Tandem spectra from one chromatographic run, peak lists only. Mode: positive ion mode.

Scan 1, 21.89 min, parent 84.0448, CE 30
```text
#1 55.055 <20>
#2 56.050 <194>
#3 56.966 <5>
#4 84.045 <1000>
```

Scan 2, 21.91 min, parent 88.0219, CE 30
```text
#1 56.050 <42>
#2 58.066 <26>
#3 59.050 <27>
#4 60.045 <21>
#5 68.050 <28>
#6 70.066 <1000>
#7 72.999 <109>
```

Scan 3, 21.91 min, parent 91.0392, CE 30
```text
#1 55.935 <160>
#2 57.901 <50>
#3 60.045 <85>
#4 70.066 <79>
#5 72.082 <1000>
#6 72.938 <429>
#7 73.085 <96>
```

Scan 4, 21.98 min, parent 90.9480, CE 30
```text
#1 55.935 <53>
#2 56.050 <48>
#3 58.029 <114>
#4 60.045 <82>
#5 65.039 <77>
#6 70.066 <48>
#7 72.082 <1000>
#8 72.938 <357>
#9 73.053 <63>
```

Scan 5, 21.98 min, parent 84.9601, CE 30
```text
#1 56.050 <1000>
#2 56.966 <65>
#3 68.025 <27>
#4 71.952 <75>
#5 84.960 <256>
```

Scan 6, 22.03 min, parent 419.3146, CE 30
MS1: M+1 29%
```text
#1 57.071 <442>
#2 71.086 <1000>
#3 72.090 <30>
#4 85.102 <517>
#5 86.105 <22>
#6 149.023 <859>
#7 150.027 <37>
#8 167.033 <33>
```

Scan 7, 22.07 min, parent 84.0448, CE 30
```text
#1 55.055 <18>
#2 56.050 <188>
#3 71.952 <9>
#4 84.045 <1000>
```

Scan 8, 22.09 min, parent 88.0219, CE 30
```text
#1 56.050 <40>
#2 58.066 <29>
#3 70.066 <1000>
#4 72.045 <21>
#5 72.999 <96>
```

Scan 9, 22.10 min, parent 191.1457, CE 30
```text
#1 57.071 <442>
#2 59.050 <197>
#3 89.941 <145>
#4 93.038 <305>
#5 95.017 <144>
#6 105.935 <244>
#7 127.957 <122>
#8 128.951 <1000>
#9 135.083 <300>
#10 145.967 <295>
#11 146.962 <331>
#12 149.961 <293>
#13 159.945 <146>
#14 177.957 <287>
```

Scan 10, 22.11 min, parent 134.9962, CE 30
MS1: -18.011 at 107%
```text
#1 55.935 <408>
#2 72.083 <255>
#3 84.960 <887>
#4 90.018 <260>
#5 91.055 <447>
#6 107.050 <1000>
```

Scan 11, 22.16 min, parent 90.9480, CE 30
```text
#1 55.935 <43>
#2 60.045 <85>
#3 65.039 <60>
#4 70.066 <94>
#5 72.082 <1000>
#6 72.938 <206>
#7 73.085 <52>
#8 80.033 <48>
```

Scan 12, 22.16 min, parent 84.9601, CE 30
```text
#1 53.003 <23>
#2 56.050 <1000>
#3 56.966 <59>
#4 67.055 <30>
#5 68.025 <28>
#6 71.952 <75>
#7 84.960 <253>
```

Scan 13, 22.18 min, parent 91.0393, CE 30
```text
#1 55.935 <142>
#2 60.045 <83>
#3 72.082 <1000>
#4 72.938 <320>
#5 73.085 <72>
#6 74.061 <74>
#7 91.039 <489>
```

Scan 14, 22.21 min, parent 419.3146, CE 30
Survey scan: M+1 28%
```text
#1 57.071 <420>
#2 71.086 <1000>
#3 71.956 <12>
#4 72.090 <24>
#5 85.102 <526>
#6 121.019 <11>
#7 127.148 <15>
#8 149.023 <800>
#9 150.027 <45>
#10 167.033 <25>
#11 380.289 <14>
```

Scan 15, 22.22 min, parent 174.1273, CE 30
```text
#1 72.938 <205>
#2 88.022 <1000>
#3 90.948 <85>
#4 113.964 <422>
#5 116.967 <70>
#6 130.033 <925>
#7 130.981 <71>
#8 131.974 <89>
#9 132.081 <42>
#10 141.959 <175>
#11 159.013 <552>
#12 160.014 <191>
#13 161.009 <85>
#14 174.127 <569>
```

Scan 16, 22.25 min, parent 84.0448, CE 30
```text
#1 53.003 <5>
#2 55.055 <12>
#3 56.050 <199>
#4 56.966 <6>
#5 71.952 <8>
#6 84.045 <1000>
```

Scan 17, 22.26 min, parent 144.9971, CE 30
```text
#1 71.050 <508>
#2 99.044 <693>
#3 130.983 <555>
#4 144.998 <1000>
```

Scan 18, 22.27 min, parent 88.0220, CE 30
```text
#1 56.051 <35>
#2 68.050 <21>
#3 70.066 <1000>
#4 72.999 <115>
```

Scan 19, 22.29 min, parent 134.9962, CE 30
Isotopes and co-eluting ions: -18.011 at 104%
```text
#1 72.084 <379>
#2 84.960 <526>
#3 91.055 <627>
#4 95.050 <363>
#5 107.049 <1000>
```

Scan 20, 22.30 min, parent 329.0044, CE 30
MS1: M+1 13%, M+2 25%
```text
#1 75.923 <16>
#2 94.934 <17>
#3 98.985 <1000>
#4 116.996 <20>
#5 174.993 <102>
#6 176.988 <28>
#7 232.118 <17>
#8 293.766 <17>
```

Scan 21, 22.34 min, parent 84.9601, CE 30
```text
#1 53.003 <24>
#2 56.050 <1000>
#3 56.966 <92>
#4 67.055 <38>
#5 71.953 <106>
#6 84.961 <271>
```

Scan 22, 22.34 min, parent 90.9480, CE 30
```text
#1 55.935 <68>
#2 60.045 <90>
#3 65.039 <53>
#4 70.066 <45>
#5 72.082 <1000>
#6 72.938 <216>
#7 73.085 <55>
```

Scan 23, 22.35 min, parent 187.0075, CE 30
```text
#1 80.946 <113>
#2 83.086 <75>
#3 88.022 <617>
#4 98.957 <46>
#5 116.967 <201>
#6 117.959 <41>
#7 119.975 <79>
#8 130.982 <89>
#9 131.954 <86>
#10 144.997 <271>
#11 146.978 <53>
#12 154.981 <173>
#13 159.985 <151>
#14 172.993 <1000>
```

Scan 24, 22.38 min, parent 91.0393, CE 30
```text
#1 55.935 <154>
#2 70.066 <58>
#3 72.082 <1000>
#4 72.938 <339>
#5 73.053 <52>
#6 74.061 <51>
#7 91.040 <472>
```

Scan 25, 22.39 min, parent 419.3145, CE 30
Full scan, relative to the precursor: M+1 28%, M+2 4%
```text
#1 53.003 <10>
#2 57.071 <384>
#3 71.086 <1000>
#4 72.090 <15>
#5 85.102 <507>
#6 86.105 <21>
#7 127.148 <12>
#8 149.023 <783>
#9 150.027 <38>
#10 167.033 <25>
#11 181.200 <11>
#12 246.088 <10>
```

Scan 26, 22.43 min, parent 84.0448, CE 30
```text
#1 55.055 <18>
#2 56.050 <187>
#3 57.035 <6>
#4 71.952 <11>
#5 84.045 <1000>
```

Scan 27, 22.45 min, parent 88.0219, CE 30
```text
#1 56.050 <40>
#2 58.066 <25>
#3 59.050 <22>
#4 60.045 <24>
#5 68.050 <20>
#6 70.066 <1000>
#7 71.014 <23>
#8 72.999 <108>
```

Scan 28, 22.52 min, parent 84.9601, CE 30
```text
#1 56.050 <1000>
#2 56.966 <76>
#3 67.055 <23>
#4 68.025 <22>
#5 71.952 <74>
#6 84.960 <248>
```

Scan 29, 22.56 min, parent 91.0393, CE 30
```text
#1 55.935 <103>
#2 70.066 <91>
#3 72.082 <1000>
#4 72.938 <324>
#5 73.085 <102>
```

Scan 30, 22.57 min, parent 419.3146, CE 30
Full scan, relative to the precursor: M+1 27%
```text
#1 57.071 <417>
#2 71.086 <1000>
#3 72.090 <22>
#4 85.102 <535>
#5 86.105 <19>
#6 127.149 <20>
#7 149.023 <783>
#8 150.027 <48>
#9 167.035 <33>
#10 176.999 <10>
```

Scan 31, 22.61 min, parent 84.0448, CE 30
```text
#1 53.003 <5>
#2 55.055 <19>
#3 56.050 <202>
#4 56.966 <5>
#5 71.952 <10>
#6 84.045 <1000>
```

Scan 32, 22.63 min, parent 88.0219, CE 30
```text
#1 56.050 <38>
#2 58.066 <37>
#3 59.050 <24>
#4 68.050 <23>
#5 70.066 <1000>
#6 72.999 <88>
```

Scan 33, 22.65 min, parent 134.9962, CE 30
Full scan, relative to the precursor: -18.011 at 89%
```text
#1 84.960 <1000>
#2 91.055 <575>
#3 95.050 <261>
#4 107.049 <877>
```

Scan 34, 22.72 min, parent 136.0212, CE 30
```text
#1 55.935 <28>
#2 84.960 <30>
#3 90.948 <45>
#4 91.054 <62>
#5 95.049 <27>
#6 107.049 <48>
#7 136.022 <1000>
```

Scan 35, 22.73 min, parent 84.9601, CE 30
```text
#1 56.050 <1000>
#2 56.966 <67>
#3 68.025 <39>
#4 71.952 <94>
#5 84.961 <357>
```

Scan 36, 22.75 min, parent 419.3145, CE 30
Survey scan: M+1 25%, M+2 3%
```text
#1 57.071 <433>
#2 60.906 <10>
#3 71.086 <1000>
#4 72.089 <21>
#5 85.102 <526>
#6 127.148 <16>
#7 149.023 <806>
#8 150.027 <33>
#9 167.033 <26>
```

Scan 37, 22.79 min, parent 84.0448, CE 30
```text
#1 55.055 <11>
#2 56.050 <199>
#3 56.966 <10>
#4 71.952 <12>
#5 84.045 <1000>
```

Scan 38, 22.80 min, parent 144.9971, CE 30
```text
#1 60.491 <414>
#2 63.256 <421>
#3 71.283 <1000>
#4 97.728 <507>
#5 130.983 <967>
#6 144.998 <819>
```

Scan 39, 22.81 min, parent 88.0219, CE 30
```text
#1 56.050 <42>
#2 58.066 <34>
#3 59.050 <28>
#4 70.066 <1000>
#5 72.999 <101>
```

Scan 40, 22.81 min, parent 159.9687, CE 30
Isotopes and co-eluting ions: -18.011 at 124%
```text
#1 70.029 <31>
#2 72.045 <1000>
#3 72.938 <167>
#4 73.048 <41>
#5 90.948 <69>
#6 97.970 <37>
#7 114.055 <470>
#8 115.059 <32>
#9 116.967 <62>
#10 130.981 <87>
#11 131.974 <72>
#12 141.958 <89>
#13 144.998 <99>
#14 156.997 <40>
```

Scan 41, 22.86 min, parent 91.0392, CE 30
```text
#1 55.935 <162>
#2 59.031 <58>
#3 65.039 <70>
#4 70.066 <107>
#5 71.900 <56>
#6 72.082 <1000>
#7 72.938 <427>
#8 91.040 <576>
```

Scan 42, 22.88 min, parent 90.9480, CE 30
```text
#1 55.935 <98>
#2 59.030 <50>
#3 60.045 <60>
#4 70.066 <65>
#5 72.082 <1000>
#6 72.938 <303>
#7 73.085 <54>
#8 76.054 <49>
```

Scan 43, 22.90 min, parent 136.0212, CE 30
```text
#1 55.935 <24>
#2 72.887 <25>
#3 90.948 <28>
#4 91.054 <70>
#5 107.050 <37>
#6 109.011 <21>
#7 136.022 <1000>
```

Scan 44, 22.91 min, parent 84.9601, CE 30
```text
#1 56.050 <1000>
#2 57.035 <78>
#3 67.055 <55>
#4 68.025 <27>
#5 71.952 <100>
#6 84.960 <421>
```

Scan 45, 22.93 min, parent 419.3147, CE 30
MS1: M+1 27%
```text
#1 57.071 <433>
#2 71.086 <1000>
#3 72.090 <26>
#4 85.102 <510>
#5 86.105 <22>
#6 127.149 <23>
#7 149.023 <818>
#8 150.027 <33>
#9 167.035 <35>
#10 387.805 <11>
```

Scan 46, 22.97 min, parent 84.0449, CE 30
```text
#1 55.055 <15>
#2 56.050 <200>
#3 56.966 <6>
#4 71.952 <8>
#5 84.045 <1000>
```

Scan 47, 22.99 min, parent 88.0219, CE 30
```text
#1 56.050 <35>
#2 58.066 <28>
#3 60.045 <24>
#4 70.066 <1000>
#5 72.999 <98>
```

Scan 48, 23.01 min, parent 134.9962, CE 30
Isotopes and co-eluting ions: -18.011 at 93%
```text
#1 55.935 <187>
#2 72.083 <350>
#3 79.056 <201>
#4 84.960 <707>
#5 90.018 <230>
#6 91.055 <525>
#7 107.050 <1000>
```

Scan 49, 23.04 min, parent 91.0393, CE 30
```text
#1 50.901 <51>
#2 55.935 <110>
#3 60.046 <52>
#4 72.082 <1000>
#5 72.938 <374>
#6 73.085 <60>
#7 91.039 <384>
```

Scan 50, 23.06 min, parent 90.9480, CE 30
```text
#1 55.935 <59>
#2 60.045 <51>
#3 63.077 <38>
#4 65.046 <40>
#5 70.066 <84>
#6 72.082 <1000>
#7 72.938 <276>
#8 73.053 <59>
```

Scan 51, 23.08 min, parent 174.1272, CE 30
```text
#1 72.938 <163>
#2 88.022 <1000>
#3 90.948 <82>
#4 113.964 <340>
#5 116.967 <80>
#6 130.033 <917>
#7 130.981 <66>
#8 131.974 <68>
#9 141.959 <172>
#10 144.997 <51>
#11 159.013 <494>
#12 160.014 <163>
#13 161.009 <94>
#14 174.127 <620>
```

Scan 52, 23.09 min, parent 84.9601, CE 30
```text
#1 56.050 <1000>
#2 56.966 <77>
#3 67.055 <54>
#4 68.025 <29>
#5 71.952 <91>
#6 84.961 <268>
```

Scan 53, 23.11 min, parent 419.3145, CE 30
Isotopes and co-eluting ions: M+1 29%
```text
#1 57.071 <427>
#2 58.074 <12>
#3 71.086 <1000>
#4 72.090 <30>
#5 85.102 <504>
#6 86.105 <15>
#7 127.149 <17>
#8 148.858 <11>
#9 149.023 <853>
#10 150.027 <30>
#11 167.035 <33>
#12 366.097 <11>
#13 386.771 <10>
#14 412.137 <12>
```

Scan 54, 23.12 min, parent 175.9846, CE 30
```text
#1 86.006 <24>
#2 88.022 <1000>
#3 89.026 <36>
#4 95.017 <24>
#5 114.957 <119>
#6 115.964 <67>
#7 116.972 <44>
#8 117.980 <96>
#9 130.033 <814>
#10 131.036 <50>
#11 132.967 <38>
#12 143.959 <21>
#13 161.009 <43>
#14 161.971 <20>
```

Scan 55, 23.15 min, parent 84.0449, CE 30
```text
#1 55.055 <14>
#2 56.050 <192>
#3 56.966 <5>
#4 71.952 <8>
#5 84.045 <1000>
```

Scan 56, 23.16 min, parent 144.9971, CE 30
```text
#1 84.960 <493>
#2 98.061 <456>
#3 99.044 <503>
#4 130.983 <871>
#5 144.998 <1000>
```

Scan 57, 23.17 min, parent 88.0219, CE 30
```text
#1 56.050 <37>
#2 58.066 <30>
#3 68.050 <28>
#4 69.071 <27>
#5 70.066 <1000>
#6 72.045 <23>
#7 72.999 <94>
```

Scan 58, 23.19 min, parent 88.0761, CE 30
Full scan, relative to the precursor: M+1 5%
```text
#1 56.050 <11>
#2 58.066 <10>
#3 60.045 <6>
#4 68.050 <6>
#5 70.066 <281>
#6 72.045 <9>
#7 72.999 <28>
#8 88.076 <1000>
```

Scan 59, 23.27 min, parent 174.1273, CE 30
```text
#1 72.938 <158>
#2 88.022 <1000>
#3 90.948 <63>
#4 113.964 <272>
#5 116.967 <70>
#6 130.033 <918>
#7 130.982 <53>
#8 131.974 <53>
#9 132.080 <32>
#10 141.959 <114>
#11 159.013 <420>
#12 160.014 <129>
#13 161.009 <54>
#14 174.127 <517>
```

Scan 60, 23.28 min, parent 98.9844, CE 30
```text
#1 53.039 <29>
#2 55.055 <33>
#3 57.035 <20>
#4 70.066 <31>
#5 71.050 <119>
#6 72.045 <24>
#7 72.885 <19>
#8 81.071 <69>
#9 82.030 <35>
#10 83.014 <41>
#11 98.985 <1000>
```

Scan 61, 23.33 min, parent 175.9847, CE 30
```text
#1 86.007 <19>
#2 88.022 <1000>
#3 89.025 <34>
#4 90.018 <18>
#5 95.017 <21>
#6 114.957 <79>
#7 115.964 <46>
#8 116.973 <26>
#9 117.980 <72>
#10 130.033 <888>
#11 131.037 <50>
#12 132.967 <28>
#13 161.009 <33>
#14 161.971 <22>
```

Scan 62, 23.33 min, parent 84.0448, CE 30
```text
#1 55.055 <16>
#2 56.050 <181>
#3 56.966 <6>
#4 71.953 <7>
#5 84.045 <1000>
```

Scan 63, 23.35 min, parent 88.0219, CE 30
```text
#1 56.050 <55>
#2 58.066 <21>
#3 68.050 <26>
#4 70.066 <1000>
#5 72.999 <98>
```

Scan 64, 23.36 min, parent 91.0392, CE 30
```text
#1 55.935 <150>
#2 58.029 <62>
#3 72.082 <1000>
#4 72.938 <287>
#5 73.085 <81>
#6 91.040 <409>
```

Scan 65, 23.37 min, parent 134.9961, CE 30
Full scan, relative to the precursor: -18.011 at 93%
```text
#1 53.039 <319>
#2 72.082 <323>
#3 73.885 <188>
#4 74.026 <215>
#5 84.960 <1000>
#6 91.055 <438>
#7 97.008 <218>
#8 107.049 <841>
```

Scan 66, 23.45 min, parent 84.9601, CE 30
```text
#1 53.003 <27>
#2 56.050 <1000>
#3 57.034 <83>
#4 67.055 <42>
#5 68.025 <46>
#6 71.953 <116>
#7 84.960 <350>
```

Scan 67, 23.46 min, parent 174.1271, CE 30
```text
#1 72.938 <138>
#2 88.022 <1000>
#3 90.948 <53>
#4 113.964 <275>
#5 116.966 <72>
#6 130.033 <867>
#7 130.982 <50>
#8 131.974 <65>
#9 141.959 <133>
#10 144.998 <43>
#11 159.013 <405>
#12 160.014 <141>
#13 161.009 <62>
#14 174.127 <516>
```

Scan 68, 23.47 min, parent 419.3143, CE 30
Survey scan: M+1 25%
```text
#1 57.071 <465>
#2 71.086 <1000>
#3 72.089 <24>
#4 85.102 <570>
#5 86.105 <12>
#6 149.023 <862>
#7 150.027 <46>
#8 167.033 <37>
```

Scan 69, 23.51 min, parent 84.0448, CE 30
```text
#1 55.055 <17>
#2 56.050 <216>
#3 57.035 <8>
#4 71.952 <10>
#5 84.045 <1000>
```

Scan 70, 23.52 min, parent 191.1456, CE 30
```text
#1 57.071 <576>
#2 59.050 <235>
#3 93.038 <478>
#4 95.017 <138>
#5 105.935 <212>
#6 113.964 <126>
#7 127.957 <165>
#8 128.951 <1000>
#9 135.083 <356>
#10 145.967 <387>
#11 146.962 <322>
#12 149.961 <337>
#13 163.978 <137>
#14 177.957 <382>
```

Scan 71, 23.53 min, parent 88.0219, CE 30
```text
#1 56.050 <40>
#2 58.066 <31>
#3 60.045 <28>
#4 68.050 <34>
#5 70.066 <1000>
#6 72.999 <101>
```

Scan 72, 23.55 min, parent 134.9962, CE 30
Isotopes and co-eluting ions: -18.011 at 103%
```text
#1 50.997 <202>
#2 53.039 <262>
#3 55.935 <281>
#4 72.083 <447>
#5 84.960 <991>
#6 91.055 <470>
#7 95.050 <580>
#8 107.049 <1000>
```

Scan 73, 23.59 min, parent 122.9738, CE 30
```text
#1 79.055 <290>
#2 80.050 <1000>
#3 81.071 <251>
#4 90.904 <405>
#5 95.049 <487>
#6 96.045 <501>
```

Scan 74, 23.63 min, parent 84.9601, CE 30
```text
#1 53.003 <23>
#2 56.050 <1000>
#3 56.966 <70>
#4 68.025 <38>
#5 71.953 <105>
#6 84.960 <291>
```

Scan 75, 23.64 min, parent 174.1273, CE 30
```text
#1 72.938 <173>
#2 88.022 <1000>
#3 90.948 <76>
#4 113.964 <359>
#5 116.967 <85>
#6 130.033 <889>
#7 130.981 <58>
#8 131.974 <83>
#9 141.959 <134>
#10 144.998 <43>
#11 159.013 <521>
#12 160.014 <169>
#13 161.009 <82>
#14 174.127 <646>
```

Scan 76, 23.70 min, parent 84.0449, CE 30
```text
#1 55.055 <18>
#2 56.050 <205>
#3 56.966 <9>
#4 71.106 <8>
#5 71.952 <9>
#6 84.045 <1000>
```

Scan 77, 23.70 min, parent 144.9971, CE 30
```text
#1 71.281 <1000>
#2 86.567 <400>
#3 118.967 <517>
#4 128.090 <435>
#5 144.998 <968>
```

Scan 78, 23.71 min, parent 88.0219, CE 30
```text
#1 56.050 <42>
#2 58.066 <26>
#3 68.050 <25>
#4 70.066 <1000>
#5 72.999 <105>
```

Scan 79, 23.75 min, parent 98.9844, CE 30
```text
#1 55.055 <30>
#2 70.066 <41>
#3 71.050 <85>
#4 72.045 <25>
#5 81.071 <42>
#6 83.013 <29>
#7 98.985 <1000>
```

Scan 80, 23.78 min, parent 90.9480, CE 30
```text
#1 60.045 <61>
#2 65.039 <59>
#3 70.066 <83>
#4 71.930 <50>
#5 72.082 <1000>
#6 72.938 <296>
#7 73.085 <66>
```

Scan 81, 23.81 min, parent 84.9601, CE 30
```text
#1 56.050 <1000>
#2 56.966 <69>
#3 67.055 <35>
#4 68.025 <52>
#5 71.952 <79>
#6 84.961 <372>
```

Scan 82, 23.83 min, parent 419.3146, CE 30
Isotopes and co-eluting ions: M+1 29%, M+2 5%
```text
#1 52.894 <10>
#2 57.071 <427>
#3 69.026 <10>
#4 71.086 <1000>
#5 72.090 <34>
#6 85.102 <536>
#7 86.105 <23>
#8 149.023 <866>
#9 150.027 <28>
#10 167.035 <26>
#11 353.787 <11>
```

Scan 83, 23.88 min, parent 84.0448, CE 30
```text
#1 55.055 <20>
#2 56.050 <196>
#3 57.034 <6>
#4 71.952 <8>
#5 84.045 <1000>
```

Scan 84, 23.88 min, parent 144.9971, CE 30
```text
#1 83.867 <522>
#2 118.968 <521>
#3 130.983 <696>
#4 144.997 <1000>
```

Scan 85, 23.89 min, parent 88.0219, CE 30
```text
#1 56.050 <35>
#2 58.066 <32>
#3 60.045 <23>
#4 68.050 <22>
#5 70.066 <1000>
#6 72.999 <92>
```

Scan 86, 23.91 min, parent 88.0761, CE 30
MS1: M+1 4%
```text
#1 56.050 <9>
#2 58.066 <6>
#3 60.045 <6>
#4 68.050 <5>
#5 70.066 <256>
#6 72.045 <6>
#7 72.999 <25>
#8 88.076 <1000>
```

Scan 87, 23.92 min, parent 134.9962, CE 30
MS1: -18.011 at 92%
```text
#1 72.938 <276>
#2 79.055 <281>
#3 84.960 <756>
#4 90.948 <268>
#5 95.049 <380>
#6 107.049 <1000>
#7 120.943 <253>
```

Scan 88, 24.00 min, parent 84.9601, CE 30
```text
#1 53.003 <28>
#2 56.050 <1000>
#3 57.035 <85>
#4 67.055 <38>
#5 68.025 <41>
#6 71.952 <99>
#7 84.961 <366>
```

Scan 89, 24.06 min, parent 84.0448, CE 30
```text
#1 55.055 <17>
#2 56.050 <186>
#3 56.966 <5>
#4 71.952 <9>
#5 84.045 <1000>
```

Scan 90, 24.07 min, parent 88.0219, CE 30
```text
#1 56.050 <51>
#2 58.066 <23>
#3 60.045 <22>
#4 68.050 <22>
#5 69.071 <23>
#6 70.066 <1000>
#7 72.999 <93>
```

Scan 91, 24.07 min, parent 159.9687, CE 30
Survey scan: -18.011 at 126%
```text
#1 70.029 <31>
#2 72.045 <1000>
#3 72.938 <132>
#4 73.048 <33>
#5 90.948 <54>
#6 97.970 <30>
#7 114.055 <476>
#8 115.059 <35>
#9 116.967 <56>
#10 130.981 <89>
#11 131.974 <58>
#12 141.959 <74>
#13 144.998 <109>
#14 156.997 <38>
```

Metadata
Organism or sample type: Homo sapiens
MS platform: Agilent 6545 QTOF
Preparation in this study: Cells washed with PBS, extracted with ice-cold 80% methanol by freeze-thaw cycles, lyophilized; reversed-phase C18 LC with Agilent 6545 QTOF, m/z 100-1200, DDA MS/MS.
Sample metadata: extract: 80% methanol; genotype: control (empty vector); strain: MDA-MB-231; material: breast cancer cells; chromatography: Reversed phase; Agilent InfityLab Poroshell 120 SB-C18 (100 x 2.1mm, 2.7um)
Data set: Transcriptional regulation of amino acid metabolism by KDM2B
